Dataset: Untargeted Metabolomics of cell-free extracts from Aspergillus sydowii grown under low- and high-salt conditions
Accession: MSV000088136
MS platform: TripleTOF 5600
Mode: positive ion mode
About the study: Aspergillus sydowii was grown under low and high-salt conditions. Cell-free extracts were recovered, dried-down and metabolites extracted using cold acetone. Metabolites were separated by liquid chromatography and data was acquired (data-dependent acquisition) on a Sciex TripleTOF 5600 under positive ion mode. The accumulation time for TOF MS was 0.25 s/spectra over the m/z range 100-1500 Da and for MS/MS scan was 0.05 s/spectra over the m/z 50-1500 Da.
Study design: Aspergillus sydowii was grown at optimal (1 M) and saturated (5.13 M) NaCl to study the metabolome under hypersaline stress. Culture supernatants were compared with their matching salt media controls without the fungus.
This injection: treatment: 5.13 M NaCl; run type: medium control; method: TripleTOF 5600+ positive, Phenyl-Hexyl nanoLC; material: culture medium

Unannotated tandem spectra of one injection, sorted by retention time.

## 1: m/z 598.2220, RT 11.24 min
- w (≤ 5 %): 283.0390	284.0561	285.0622	367.1079	372.0582	463.1452	463.1741	524.1794
- m (5–20 %): 227.1410	269.9941	285.0496	331.0563	463.1251	464.1797	478.1893	524.2022
- s (20–50 %): 327.0648	372.0950	450.1227	511.1891	552.1892
- vs (> 50 %): 326.0597	506.1820

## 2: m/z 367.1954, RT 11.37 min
- w (≤ 5 %): 69.0421	87.0435	89.0628	129.0574	131.0700	173.0877	175.1012	217.1114	227.1384	248.0225	261.1346	282.0449	321.1440	326.1104	349.0831
- m (5–20 %): 111.0439	133.0879	155.0731	195.1243	199.0980	223.9791	243.1224	280.0572	326.0922	349.1807
- vs (> 50 %): 326.0595	367.1967

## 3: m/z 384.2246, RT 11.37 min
- w (≤ 5 %): 111.0452	285.1756	302.2078	323.1711	326.0935	356.2366
- m (5–20 %): 133.0877	173.0846	177.1178	261.1378	296.1173	334.7253	367.2305
- vs (> 50 %): 326.0595	367.1931

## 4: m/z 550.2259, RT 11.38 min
- w (≤ 5 %): 281.0320	476.1940	514.2011
- m (5–20 %): 324.0582	461.1303	462.0824	491.1906
- vs (> 50 %): 504.1894	509.1967

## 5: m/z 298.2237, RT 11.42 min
- w (≤ 5 %): 89.0619
- m (5–20 %): 133.0874	195.1192	280.0801	282.0702
- s (20–50 %): 266.0222
- vs (> 50 %): 253.1632	282.0512	298.2218

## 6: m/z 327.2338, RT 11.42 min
- m (5–20 %): 221.1380	239.1507	283.1762
- s (20–50 %): 177.1128
- vs (> 50 %): 89.0610	133.0869

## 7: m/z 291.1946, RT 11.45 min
- m (5–20 %): 124.1211	144.0990	145.0480	162.0796	184.1336	185.1386	190.1258	191.1289	193.1397	194.1436	204.1150	227.1380	228.1408	247.1508	254.8684	265.1700	266.1690	285.1869
- s (20–50 %): 123.1173	143.0949	190.7944	203.1109	223.8233	245.1504	246.1508	291.1945
- vs (> 50 %): 202.1094	224.1579

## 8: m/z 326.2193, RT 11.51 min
- w (≤ 5 %): 133.0835	164.0977	177.1166	266.9987	280.0576	289.8553
- s (20–50 %): 195.1222
- vs (> 50 %): 326.2169

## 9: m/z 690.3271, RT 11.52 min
- m (5–20 %): 70.0677	189.0869	228.0990	268.1197	303.1456	357.1744	381.1927	396.1546	414.1624	414.1944	415.1577	432.1701	453.1792	456.2079	509.2260	509.2418	545.2422	545.2674	550.2466	550.2672	554.2593	584.2647	610.3000	610.3230	611.2951
- s (20–50 %): 610.2736
- vs (> 50 %): 286.1416	553.2626

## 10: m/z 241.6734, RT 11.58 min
- w (≤ 5 %): 223.9887	240.1590
- m (5–20 %): 58.0692	143.0954	145.0594	162.0749	165.8996	184.1320	209.1471	212.1667	224.0658	228.1276
- s (20–50 %): 140.1424	195.9491	208.8141
- vs (> 50 %): 123.1172	171.1255	202.1069

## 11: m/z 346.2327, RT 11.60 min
- w (≤ 5 %): 202.1122	328.2135
- m (5–20 %): 245.1845
- s (20–50 %): 215.1404
- vs (> 50 %): 187.1432

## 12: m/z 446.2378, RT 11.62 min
- w (≤ 5 %): 73.0478	102.0897	145.0485	147.0652	184.1721	206.1117	234.1788	235.1817	245.1563	284.6878	327.2386	376.2756
- m (5–20 %): 123.1167	284.1855	285.1871	334.7318	335.2332	335.7342	341.0176	412.9431	430.0902
- s (20–50 %): 202.1065	246.1353	342.0197
- vs (> 50 %): 446.2391
